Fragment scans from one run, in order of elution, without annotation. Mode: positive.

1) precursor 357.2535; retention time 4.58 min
ProductMz|Abund
77.006|999
95.085|351
321.223|296
79.055|270
339.231|265
95.016|249
81.070|240
143.053|188
137.009|185
133.101|178
323.239|175
91.054|173
159.048|170
93.070|159
109.100|145
107.087|143
67.054|138
119.086|136
157.068|126
255.176|119
153.003|117
133.030|117

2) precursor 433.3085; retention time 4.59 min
ProductMz|Abund
179.002|999
194.996|472
164.985|363
229.000|330
180.980|303
214.985|246
197.010|218
213.003|212
196.975|182
210.992|177
180.000|174
249.080|117
267.092|109
198.997|109
313.080|102
182.982|99
195.998|99
230.003|98
381.181|93
247.013|92
198.016|82
399.225|78

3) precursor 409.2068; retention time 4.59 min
ProductMz|Abund
409.204|999
393.294|559
162.982|527
247.069|508
69.044|501
265.082|393
84.960|336
144.963|335
237.082|296
196.976|271
391.184|244
201.059|233
229.055|231
132.962|217
114.950|200
121.099|199
285.088|197
395.302|194
283.091|192
77.005|178
180.990|168
393.206|162

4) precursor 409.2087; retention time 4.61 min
ProductMz|Abund
393.290|999
265.078|728
394.293|526
229.056|461
395.311|403
69.044|388
391.188|359
162.979|276
198.988|260
247.073|248
237.081|215
180.987|184
153.004|156
201.062|156
137.009|155
182.987|155
232.986|155
174.959|152
190.950|147
114.953|146
393.182|138
132.968|135

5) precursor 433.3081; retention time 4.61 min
ProductMz|Abund
179.001|999
164.985|630
194.996|463
229.003|319
197.010|310
180.981|309
213.005|246
180.998|224
210.992|203
195.995|176
214.985|156
249.080|135
198.989|132
433.303|128
198.014|124
245.032|111
192.979|101
345.159|101
267.085|99
431.237|92
229.999|90
95.087|88

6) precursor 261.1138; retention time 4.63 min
ProductMz|Abund
137.009|999
114.953|481
118.999|478
171.017|375
153.003|344
132.963|292
100.937|277
124.004|274
114.999|266
174.958|211
150.974|209
155.019|183
107.000|173
151.024|166
116.968|159
75.026|134
79.054|124
121.010|123
210.976|109
119.998|108
105.993|105
190.947|96

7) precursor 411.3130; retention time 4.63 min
ProductMz|Abund
393.294|999
409.205|972
265.079|544
77.006|422
391.188|364
247.067|328
395.310|321
394.296|301
393.207|282
229.054|279
84.960|213
69.045|207
377.288|200
321.138|186
214.982|170
381.176|163
219.071|158
221.096|158
237.088|158
395.214|147
200.117|144
313.082|138

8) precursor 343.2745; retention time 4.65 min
ProductMz|Abund
77.006|999
95.016|210
95.086|208
137.009|144
116.005|129
158.053|114
117.037|103
81.070|94
124.002|92
200.100|88
107.000|87
116.968|80
78.006|71
91.056|65
97.046|62
125.011|59
174.957|57
101.043|57
69.071|56
105.992|55
67.056|53
140.044|49

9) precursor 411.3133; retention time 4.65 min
ProductMz|Abund
393.294|999
409.199|996
395.308|717
353.120|485
69.045|471
77.006|463
247.066|362
394.293|275
81.070|194
377.294|190
391.191|188
409.276|154
162.136|136
285.096|136
137.007|132
265.077|127
84.958|118
395.207|116
166.962|112
133.036|111
199.101|111
267.076|111

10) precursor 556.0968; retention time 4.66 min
ProductMz|Abund
553.296|999
133.085|726
177.113|605
89.060|600
124.081|534
102.066|338
146.096|333
80.055|319
144.080|204
554.295|203
155.099|186
195.094|170
343.173|160
367.190|156
254.145|138
321.244|131
409.175|128
251.156|124
233.111|121
319.227|117
166.093|114
369.184|114

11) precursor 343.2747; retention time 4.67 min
ProductMz|Abund
77.005|999
95.017|164
95.086|149
117.037|89
81.070|86
116.005|85
158.053|77
93.070|73
137.006|68
109.102|63
131.052|62
107.000|60
107.086|56
79.002|53
99.062|50
67.054|47
200.100|46
149.048|45
101.042|44
173.082|44
129.036|42
83.086|41

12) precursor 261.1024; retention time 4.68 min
ProductMz|Abund
118.998|999
137.009|907
153.005|535
114.953|472
75.027|382
114.997|343
116.969|343
171.012|341
132.963|330
116.007|290
155.022|270
87.982|249
174.956|242
150.972|223
105.993|207
100.937|203
124.003|169
105.071|162
122.993|140
118.948|139
149.044|139
134.992|135

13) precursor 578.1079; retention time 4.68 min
ProductMz|Abund
133.086|999
89.060|493
177.112|382
124.082|381
102.068|318
335.217|222
144.077|191
265.171|182
305.173|163
221.137|140
155.100|138
321.237|127
307.187|119
333.203|115
309.199|112
146.095|104
80.053|97
319.227|97
178.116|87
168.108|85
232.130|83
131.070|82

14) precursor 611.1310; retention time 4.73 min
ProductMz|Abund
133.087|999
177.112|899
307.212|828
609.336|677
289.203|460
124.082|449
155.101|329
89.060|327
305.171|281
433.293|256
102.069|255
343.177|249
131.068|230
311.219|212
337.232|208
309.199|174
210.114|171
293.209|170
146.093|163
383.257|160
335.223|158
144.077|146

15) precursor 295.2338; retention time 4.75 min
ProductMz|Abund
95.049|999
81.071|675
93.071|613
79.054|518
91.055|496
95.085|434
107.085|399
149.024|395
105.070|365
83.051|327
107.050|274
69.071|257
97.065|245
67.056|239
114.953|223
109.066|222
109.103|218
81.033|217
133.098|209
117.068|205
147.118|205
135.118|192

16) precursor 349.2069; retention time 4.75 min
ProductMz|Abund
137.009|999
347.183|478
153.005|468
121.013|424
171.016|330
118.999|225
77.005|156
155.020|150
122.013|142
139.007|135
174.955|127
205.106|125
132.963|106
79.056|94
239.112|94
221.104|93
138.009|86
291.160|85
151.044|74
212.982|71
107.087|69
249.108|69

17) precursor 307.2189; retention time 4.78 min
ProductMz|Abund
121.014|999
137.009|623
153.004|288
118.999|259
171.014|169
155.020|97
138.009|96
122.015|90
104.983|81
122.994|77
154.003|57
138.985|51
139.008|49
75.027|42
95.048|41
91.055|36
119.998|36
132.963|35
107.049|32
139.026|31
173.011|31
157.000|30

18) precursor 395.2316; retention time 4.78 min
ProductMz|Abund
379.313|999
377.214|307
380.316|195
393.209|115
379.225|107
77.006|87
153.006|86
69.046|61
166.960|59
200.999|56
95.060|55
93.071|52
261.116|51
137.011|50
232.991|50
281.140|50
380.228|50
393.300|48
219.073|47
277.064|47
321.227|46
392.291|46

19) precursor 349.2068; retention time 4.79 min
ProductMz|Abund
137.009|999
121.014|676
153.004|585
171.016|551
118.998|315
155.021|238
347.182|199
77.006|187
205.110|185
138.009|162
122.014|120
174.958|102
201.058|99
223.120|93
178.978|91
122.992|90
179.067|86
199.028|83
107.050|77
207.094|74
156.017|72
172.012|72

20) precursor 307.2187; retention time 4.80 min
ProductMz|Abund
121.014|999
137.009|782
153.004|319
118.999|252
171.015|232
155.019|150
122.015|132
138.009|106
104.982|97
139.004|89
123.013|89
122.992|82
75.027|61
120.000|53
81.071|40
154.003|37
156.996|36
174.956|34
114.952|32
95.086|29
105.072|27
223.117|25

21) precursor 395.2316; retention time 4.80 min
ProductMz|Abund
379.316|999
379.226|225
380.319|214
377.212|161
77.005|146
378.220|96
381.304|78
107.085|63
93.069|61
361.306|53
109.102|52
335.191|51
105.070|50
201.001|47
321.326|47
175.029|46
69.045|46
95.087|46
222.094|45
393.203|44
171.016|44
212.970|42

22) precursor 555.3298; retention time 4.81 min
ProductMz|Abund
553.299|999
133.085|528
102.067|314
89.060|219
73.028|184
137.066|164
166.093|164
87.045|156
537.308|149
345.166|115
350.131|115
381.180|115
153.006|111
351.181|109
383.192|106
319.230|105
291.196|102
343.174|102
146.095|96
313.159|96
393.198|96
205.110|94

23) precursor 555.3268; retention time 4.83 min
ProductMz|Abund
553.298|999
89.060|291
133.086|150
291.198|139
329.195|127
124.082|120
345.166|117
393.201|116
381.184|107
363.177|100
86.096|98
80.055|95
153.008|93
102.066|92
239.118|88
289.195|88
341.216|87
315.157|86
293.139|85
537.386|82
309.202|81
415.218|81

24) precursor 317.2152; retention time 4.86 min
ProductMz|Abund
137.010|999
118.999|525
153.004|392
171.014|343
155.020|147
132.963|139
105.070|127
301.162|110
81.070|106
174.957|95
150.975|94
75.027|92
134.992|92
79.054|86
121.014|83
299.202|79
60.045|70
114.952|69
175.090|65
138.009|59
95.084|58
201.066|58

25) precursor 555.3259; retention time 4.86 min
ProductMz|Abund
553.301|999
291.194|159
539.316|154
329.194|145
537.397|117
247.129|109
249.185|109
95.084|106
251.127|105
89.061|102
319.226|102
251.167|96
133.084|92
249.066|85
188.105|82
552.366|82
335.217|76
391.162|76
221.135|75
351.177|74
86.097|73
382.100|70

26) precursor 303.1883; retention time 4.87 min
ProductMz|Abund
137.009|999
118.998|841
153.005|707
171.014|363
121.014|343
155.019|218
134.994|126
139.006|108
119.999|99
138.010|91
75.027|79
151.027|76
159.029|75
166.947|68
133.014|62
67.056|58
175.060|55
169.036|53
203.091|53
158.933|52
150.974|49
154.008|43

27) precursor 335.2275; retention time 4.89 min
ProductMz|Abund
333.204|999
137.008|339
121.015|209
95.085|198
114.954|145
317.208|129
153.007|123
179.071|105
221.103|104
277.178|98
118.999|91
139.007|86
192.967|78
132.966|76
124.004|72
319.222|72
174.958|71
146.010|67
141.038|67
95.016|66
107.001|66
270.246|62

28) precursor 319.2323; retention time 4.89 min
ProductMz|Abund
137.010|999
153.005|624
118.998|528
171.015|277
77.006|199
138.010|181
155.019|178
134.992|107
81.071|99
119.998|96
109.104|90
139.008|90
120.997|73
150.975|63
239.110|60
154.003|58
211.000|57
69.072|57
193.102|55
121.015|53
75.026|51
192.970|51

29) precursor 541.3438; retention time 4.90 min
ProductMz|Abund
539.319|999
541.336|909
321.242|255
307.213|207
137.010|142
133.087|140
89.060|129
308.219|125
177.107|121
523.315|111
179.005|108
153.005|105
223.121|105
239.111|101
313.218|92
329.203|85
73.030|80
237.146|80
379.214|80
379.308|80
259.155|79
539.241|77

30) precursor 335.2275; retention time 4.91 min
ProductMz|Abund
333.204|999
137.008|277
317.209|160
153.006|154
171.014|152
77.005|89
155.021|87
121.012|81
132.962|78
203.087|76
277.175|73
134.989|69
192.962|68
193.016|67
150.977|66
79.055|65
174.957|62
115.001|61
97.067|60
93.070|57
172.017|54
119.999|53

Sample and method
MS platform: maXis
Run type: blank
Project: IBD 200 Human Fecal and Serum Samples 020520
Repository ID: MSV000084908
